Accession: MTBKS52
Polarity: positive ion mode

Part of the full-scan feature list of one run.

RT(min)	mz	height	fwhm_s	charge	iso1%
0.27	113.966	5.2e1	14	-	-
0.53	130.967	4.9e1	21	-	-
0.57	113.966	4.5e1	19	-	-
0.68	146.165	4.1e1	3	-	-
0.70	254.943	3.7e2	4	1	26
0.70	223.990	2.7e2	3	-	-
0.70	111.010	2.5e2	4	-	-
0.70	200.973	1.6e2	3	-	-
0.70	128.020	1.3e2	4	-	-
0.70	413.885	1.3e2	3	-	-
0.70	299.900	1.1e2	4	-	-
0.70	151.037	1.0e2	3	-	-
0.70	114.989	9.9e1	4	1	17
0.70	225.987	8.5e1	4	-	-
0.70	475.781	6.5e1	3	-	-
0.71	110.002	7.2e2	4	-	-
0.71	140.960	4.9e2	5	-	-
0.71	213.916	3.0e2	4	-	-
0.71	112.008	2.4e2	5	-	-
0.71	182.964	1.8e2	4	-	-
0.71	112.968	1.7e2	4	-	-
0.71	231.927	1.3e2	4	-	-
0.71	669.836	1.0e2	3	-	-
0.71	700.786	8.1e1	3	-	-
0.71	214.916	7.2e1	3	-	-
0.71	327.892	5.6e1	3	-	-
0.71	673.820	5.4e1	2	-	-
0.71	642.855	4.9e1	3	-	-
0.71	202.970	4.7e1	2	-	-
0.71	300.901	4.6e1	4	-	-
0.71	301.896	4.0e1	4	-	-
0.72	244.871	1.4e2	3	-	-
0.72	670.839	8.6e1	4	-	-
0.72	701.792	6.0e1	3	-	-
0.72	201.976	5.2e1	3	-	-
0.72	100.027	4.1e1	5	-	-
0.73	285.898	9.4e1	4	-	-
0.73	117.947	4.1e1	4	-	-
0.77	526.755	3.0e2	3	-	-
0.77	694.674	1.3e2	3	-	-
0.77	946.561	1.2e2	3	-	-
0.77	1114.482	7.3e1	4	-	-
0.77	1284.401	6.2e1	3	-	-
0.78	794.612	2.4e2	3	-	-
0.78	796.611	2.0e2	3	-	-
0.78	1048.500	1.8e2	3	1	46
0.78	1046.494	1.7e2	3	-	-
0.78	1132.456	1.6e2	3	-	-
0.78	528.754	1.6e2	3	-	-
0.78	1032.514	9.2e1	4	-	-
0.78	1200.435	6.7e1	2	-	-
0.78	358.838	6.0e1	5	-	-
0.78	1291.378	4.7e1	3	-	-
0.79	290.845	2.9e3	4	-	-
0.79	542.726	1.5e3	3	1	10
0.79	458.768	1.2e3	4	-	-
0.79	292.846	1.0e3	2	1	7
0.79	626.692	3.1e2	3	-	-
0.79	710.654	2.9e2	3	-	-
0.79	800.575	2.3e2	2	-	-
0.79	718.607	2.3e2	3	-	-
0.79	546.728	2.1e2	3	-	-
0.79	878.573	2.1e2	3	-	-
0.79	964.529	2.0e2	3	-	-
0.79	442.796	2.0e2	3	-	-
0.79	880.572	2.0e2	3	-	-
0.79	274.875	1.7e2	3	-	-
0.79	1216.414	1.4e2	2	-	-
0.79	966.524	1.2e2	3	-	-
0.79	1220.397	9.4e1	2	-	-
0.79	1298.376	9.1e1	2	1	60
0.79	376.809	8.1e1	3	-	-
0.79	444.793	8.0e1	3	-	-
0.79	207.893	7.6e1	3	-	-
0.79	1091.492	7.4e1	3	-	-
0.79	870.557	7.4e1	2	-	-
0.79	1470.294	6.4e1	3	-	-
0.79	190.912	5.5e1	3	-	-
0.79	1253.401	4.4e1	3	-	-
0.79	1259.405	4.2e1	3	-	-
0.79	1334.376	4.1e1	3	-	-
0.79	122.923	9.6e2	3	-	-
0.79	208.885	5.8e2	3	-	-
0.79	460.768	5.7e2	3	-	-
0.79	374.811	2.1e2	3	-	-
0.79	124.923	1.8e2	3	-	-
0.79	462.770	1.1e2	3	-	-
0.79	882.571	1.0e2	3	-	-
0.79	1460.301	4.9e1	3	-	-
0.79	1367.345	4.6e1	2	-	-
0.80	212.847	2.3e2	5	-	-
0.82	185.032	6.9e2	2	-	-
0.82	171.016	2.0e2	2	-	-
0.82	175.120	1.8e2	2	-	-
0.82	105.111	1.2e2	2	-	-
0.84	104.104	4.4e2	4	-	-
0.84	147.076	3.3e2	3	-	-
0.85	130.047	4.4e2	4	-	-
0.85	131.054	5.1e1	3	-	-
0.85	104.070	1.9e2	2	-	-
0.85	102.055	1.2e2	3	-	-
0.86	148.059	4.9e2	4	-	-
0.87	215.018	9.8e1	3	-	-
0.88	219.027	1.5e2	4	-	-
0.89	455.115	7.1e2	3	-	-
0.90	138.055	2.7e2	3	-	-
0.91	293.062	6.9e2	3	-	-
0.92	116.069	3.0e2	2	-	-
0.92	161.091	6.2e1	3	-	-
0.92	265.019	5.6e1	6	-	-
0.92	111.045	4.6e1	4	-	-
0.93	490.179	2.7e2	4	-	-
0.93	489.194	1.1e2	3	-	-
0.93	147.074	1.1e2	4	-	-
0.93	707.206	7.3e1	4	-	-
0.93	666.170	6.9e1	3	-	-
0.94	543.129	1.0e3	3	1	22
0.94	325.111	7.4e2	3	1	17
0.94	383.078	6.1e2	7	-	-
0.94	335.064	3.5e2	2	-	-
0.94	343.123	3.4e2	3	-	-
0.94	127.038	3.3e2	3	-	-
0.94	145.050	2.6e2	3	-	-
0.94	523.184	1.5e2	3	-	-
0.94	289.089	1.3e2	3	-	-
0.94	163.060	1.3e2	3	-	-
0.94	123.057	9.3e1	2	-	-
0.94	109.028	5.5e1	3	-	-
0.94	360.155	4.1e1	4	-	-
0.95	348.069	7.0e2	2	-	-
0.95	276.119	2.6e2	4	-	-
0.95	883.251	8.2e1	3	-	-
0.95	900.203	7.1e1	3	-	-
0.96	381.067	2.8e3	5	-	-
0.96	382.080	7.4e2	6	-	-
0.96	723.196	3.1e2	4	-	-
0.96	738.148	2.1e2	5	1	57
0.96	365.108	2.1e2	4	-	-
0.96	1065.312	1.3e2	4	-	-
0.96	476.162	1.2e2	5	-	-
0.96	1407.415	9.0e1	3	-	-
0.96	712.194	8.9e1	3	1	63
0.96	484.116	6.1e1	2	-	-
0.96	448.166	4.9e1	5	-	-
0.96	1067.297	4.5e1	4	-	-
0.96	263.017	2.6e2	10	-	-
0.96	396.039	9.8e1	7	-	-
0.96	576.097	9.8e1	6	-	-
0.97	837.125	6.4e1	6	-	-
0.97	836.124	5.0e1	4	-	-
1.00	131.090	8.6e1	4	-	-
1.00	460.211	6.6e1	4	1	20
1.01	130.083	5.2e2	12	-	-
1.01	531.063	4.3e1	9	-	-
1.01	118.087	7.4e1	4	-	-
1.05	185.009	4.0e1	5	-	-
1.12	321.958	4.0e1	4	-	-
1.26	141.963	4.2e1	6	-	-
1.28	118.086	9.0e1	4	-	-
1.29	131.092	1.4e2	3	-	-
1.30	348.069	7.0e2	2	1	15
1.31	161.094	4.4e1	2	-	-
1.34	185.008	1.2e2	7	-	-
1.36	242.993	3.9e1	7	-	-
1.41	133.034	5.4e1	5	-	-
1.43	150.059	9.6e1	5	-	-
1.47	242.987	7.1e1	4	-	-
1.47	185.003	3.9e1	3	-	-
1.48	169.014	1.2e2	3	1	8
1.49	337.091	3.8e2	3	2	31
1.49	673.184	6.4e1	2	-	-
1.50	437.974	2.3e2	3	-	-
1.50	393.983	2.2e2	4	1	15
1.50	129.018	1.8e2	4	-	-
1.50	438.981	1.7e2	3	-	-
1.50	139.003	1.7e2	4	-	-
1.50	440.979	8.3e1	3	-	-
1.50	157.014	5.9e1	3	-	-
1.50	111.009	5.8e1	3	-	-
1.51	338.088	5.3e1	5	-	-
1.51	322.084	7.0e1	7	2	28
1.51	348.070	5.1e1	4	-	-
1.59	164.073	2.3e2	5	-	-
1.59	133.033	5.3e1	5	-	-
1.60	130.051	6.1e1	4	-	-
1.62	228.969	5.4e1	5	-	-
1.75	141.960	7.6e1	20	1	12
1.78	158.964	7.8e1	17	-	-
1.81	322.084	2.0e2	6	2	24
1.81	130.049	4.4e1	4	-	-
1.83	332.139	7.9e1	3	-	-
1.84	113.034	1.1e2	4	-	-
1.88	182.080	4.6e2	3	1	18
1.88	165.053	2.8e2	2	-	-
1.88	307.079	2.4e2	4	-	-
1.88	136.076	1.3e2	3	-	-
1.88	613.158	1.3e2	3	-	-
1.88	147.045	6.8e1	3	-	-
1.89	101.024	1.4e2	3	-	-
1.89	289.975	9.7e1	3	-	-
1.89	307.585	6.4e1	4	-	-
1.89	189.956	5.2e1	4	-	-
1.89	217.956	4.2e1	5	-	-
1.95	348.072	1.5e2	4	-	-
1.98	136.062	2.1e2	4	1	7
2.00	141.959	5.4e1	9	-	-
2.05	132.100	3.9e2	3	-	-
2.05	152.057	9.5e1	3	-	-
2.08	113.968	4.6e1	6	-	-
2.09	141.963	5.2e1	6	-	-
2.12	334.164	5.3e1	2	-	-
2.16	229.156	6.9e1	2	-	-
2.19	141.961	6.0e1	3	-	-
2.20	128.952	4.2e1	10	-	-
2.21	568.132	4.7e1	3	-	-
2.22	128.956	3.9e1	6	-	-
2.27	160.080	6.9e1	3	-	-
2.27	128.957	4.3e1	4	-	-
2.33	130.968	5.8e1	45	-	-
2.33	128.952	4.6e1	13	-	-
2.43	158.963	1.1e2	60	-	-
2.48	141.962	4.9e1	7	-	-
2.55	166.084	5.0e2	4	-	-
2.55	120.080	3.7e2	3	-	-
2.55	167.090	7.8e1	2	-	-
2.65	384.117	1.5e2	3	-	-
2.71	220.120	1.7e2	3	-	-
2.71	141.962	4.1e1	6	-	-
2.76	128.956	4.6e1	4	-	-
2.82	128.953	4.9e1	40	-	-
2.86	233.152	6.7e1	2	-	-
2.86	203.141	6.7e1	2	-	-
2.93	474.172	2.4e2	3	1	30
2.98	130.968	6.4e1	37	-	-
3.04	298.096	4.7e1	2	-	-
3.09	128.955	4.8e1	13	-	-
3.09	141.960	4.8e1	57	-	-
3.15	448.194	2.4e2	3	1	31
3.20	188.069	3.4e2	3	-	-
3.20	205.098	1.2e2	3	-	-
3.20	186.956	4.0e1	21	-	-
3.22	483.047	4.1e1	3	-	-
3.26	561.242	1.7e2	3	1	28
3.36	231.170	9.3e1	3	-	-
3.41	130.969	5.3e1	7	-	-
3.52	130.966	6.0e1	7	-	-
3.58	128.952	4.8e1	10	-	-
3.59	693.075	6.8e1	3	-	-
3.60	581.145	2.3e3	3	1	32
3.63	436.176	4.8e1	5	-	-
3.64	177.055	1.1e2	4	-	-
3.65	186.960	4.2e1	10	-	-
3.70	401.165	3.9e1	2	-	-
3.77	141.962	4.9e1	6	-	-
3.79	613.140	1.6e2	3	-	-
3.79	583.845	5.2e1	3	-	-
3.80	582.151	2.5e3	3	1	30
3.80	583.151	7.6e2	4	1	24
3.80	580.139	1.6e2	4	-	-
3.80	1161.295	1.6e2	3	-	-
3.80	1214.202	9.6e1	2	-	-
3.80	608.100	9.3e1	3	-	-
3.80	1162.284	9.0e1	3	-	-
3.80	595.153	8.9e1	5	-	-
3.80	634.052	8.3e1	3	-	-
3.81	579.134	1.1e2	3	-	-
3.81	563.133	9.7e1	4	-	-
3.81	680.063	7.2e1	3	-	-
3.81	603.127	6.3e1	5	-	-
3.86	634.063	6.3e1	3	-	-
3.86	579.141	4.2e1	3	-	-
3.88	568.155	6.3e1	3	-	-
3.89	565.148	2.6e3	3	1	34
3.89	566.161	8.1e2	3	-	-
3.89	547.138	5.2e1	5	-	-
3.92	665.081	9.1e1	3	-	-
3.92	611.154	3.4e3	3	1	32
3.92	664.067	1.0e2	2	-	-
3.92	610.152	6.0e1	4	-	-
3.92	209.156	5.2e1	3	-	-
3.97	727.208	7.3e1	3	-	-
3.98	186.956	4.0e1	18	-	-
4.00	595.160	1.3e2	3	-	-
4.01	337.058	4.6e1	5	-	-
4.05	664.071	6.5e1	3	-	-
4.05	587.132	5.7e1	5	-	-
4.06	566.154	2.7e3	4	1	31
4.06	547.147	2.0e2	5	-	-
4.06	1183.210	1.0e2	2	-	-
4.06	619.070	7.5e1	4	-	-
4.06	1130.296	7.5e1	2	-	-
4.06	592.103	6.9e1	2	-	-
4.06	587.143	5.8e1	4	-	-
4.06	1184.228	5.4e1	3	-	-
4.06	330.553	4.2e1	3	-	-
4.07	618.064	7.5e1	3	-	-
4.08	956.126	8.0e1	2	-	-
4.08	339.064	1.3e3	2	-	-
4.08	434.019	4.6e1	3	-	-
4.09	340.074	3.2e2	3	-	-
4.09	437.987	7.6e1	4	-	-
4.11	611.150	5.9e1	6	-	-
4.12	449.104	8.3e2	4	1	29
4.14	773.187	1.7e2	4	-	-
4.16	565.148	3.2e3	4	1	33
4.16	547.148	7.9e1	4	-	-
4.16	618.064	6.2e1	4	-	-
4.16	113.963	4.5e1	5	-	-
4.19	181.051	4.1e1	3	-	-
4.20	141.957	4.0e1	3	-	-
4.21	595.163	9.4e2	3	-	-
4.26	236.180	3.4e2	2	-	-
4.29	595.160	3.3e3	3	1	33
4.29	648.077	1.1e2	3	-	-
4.29	649.086	8.6e1	4	-	-
4.30	433.111	7.5e1	3	-	-
4.31	128.952	4.8e1	38	-	-
4.35	480.223	1.6e2	3	-	-
4.35	186.960	4.7e1	9	-	-
4.37	128.955	4.6e1	10	-	-
4.39	757.191	5.1e2	3	1	33
4.39	596.169	6.9e1	3	-	-
4.41	787.205	2.4e3	3	1	38
4.41	678.090	1.2e2	4	-	-
4.42	625.170	4.8e3	3	1	35
4.42	463.125	5.2e1	4	-	-
4.42	841.129	4.0e1	4	-	-
4.43	482.238	1.6e2	3	-	-
4.44	113.963	5.0e1	4	-	-
4.45	535.141	2.9e2	4	1	28
4.47	480.219	1.6e2	2	-	-
4.47	579.168	8.4e1	3	-	-
4.52	683.144	4.4e2	3	1	30
4.52	653.134	4.3e1	3	-	-
4.54	625.179	8.3e1	3	-	-
4.55	595.166	1.2e2	5	1	37
4.55	279.171	4.1e1	3	-	-
4.56	433.114	1.0e2	4	-	-
4.58	757.193	2.2e2	3	1	38
4.59	787.205	2.9e2	3	1	39
4.60	186.961	3.9e1	9	-	-
4.62	581.150	8.3e1	3	1	45
4.63	141.957	4.8e1	2	-	-
4.64	339.072	1.1e2	4	-	-
4.65	669.165	9.2e1	3	1	45
4.66	593.158	5.0e1	5	-	-
4.66	595.150	4.7e1	4	-	-
4.68	147.047	5.7e1	2	-	-
4.74	449.107	4.4e2	4	1	25
4.75	128.952	4.9e1	20	-	-
4.76	321.059	7.4e1	3	-	-
4.79	141.959	5.9e1	9	-	-
4.84	111.017	4.7e1	5	-	-
4.85	801.217	6.6e3	3	1	38
4.85	854.134	1.1e2	3	-	-
4.85	855.138	9.7e1	4	-	-
4.85	823.208	5.2e1	2	-	-
4.85	857.144	4.5e1	3	-	-
4.85	827.669	4.2e1	3	-	-
4.85	741.200	4.3e2	4	1	44
4.85	177.054	7.2e1	3	-	-
4.85	678.084	4.3e1	5	-	-
4.86	493.133	2.7e2	4	1	31
4.87	331.082	2.3e2	4	1	16
4.88	771.211	4.3e3	4	1	37
4.89	774.208	1.2e2	4	-	-
4.91	655.180	1.6e2	4	1	35
4.94	186.956	4.7e1	20	-	-
4.94	141.961	4.6e1	4	-	-
4.95	515.152	4.5e1	3	-	-
4.96	579.166	1.1e2	4	-	-
4.98	128.952	5.4e1	15	-	-
4.99	182.189	6.8e1	3	-	-
5.03	639.188	8.0e2	3	-	-
5.06	609.179	2.3e2	3	-	-
5.08	158.962	1.4e2	130	-	-
5.09	577.154	2.1e2	5	1	25
5.11	158.960	1.2e2	4	-	-
5.12	317.031	5.8e1	3	-	-
5.13	595.158	8.7e1	3	-	-
5.14	158.963	1.3e2	4	-	-
5.15	771.208	1.1e2	4	-	-
5.16	801.214	7.1e1	4	1	63
5.20	433.110	6.5e1	4	-	-
5.23	353.090	1.0e2	6	-	-
5.25	891.175	4.4e1	4	-	-
5.26	859.185	4.3e2	4	1	42
5.29	985.251	3.6e2	4	1	56
5.29	1038.165	9.2e1	3	-	-
5.29	829.173	5.8e1	4	1	42
5.29	493.123	3.0e3	4	1	34
5.29	985.258	4.5e2	4	1	45
5.29	492.127	7.7e1	3	-	-
5.29	588.077	7.3e1	4	-	-
5.29	633.082	4.4e1	2	-	-
5.30	1039.181	5.6e1	3	-	-
5.32	214.180	1.0e2	4	-	-
5.33	463.123	4.1e2	5	1	26
5.33	113.965	4.8e1	4	-	-
5.34	845.208	9.2e1	3	1	36
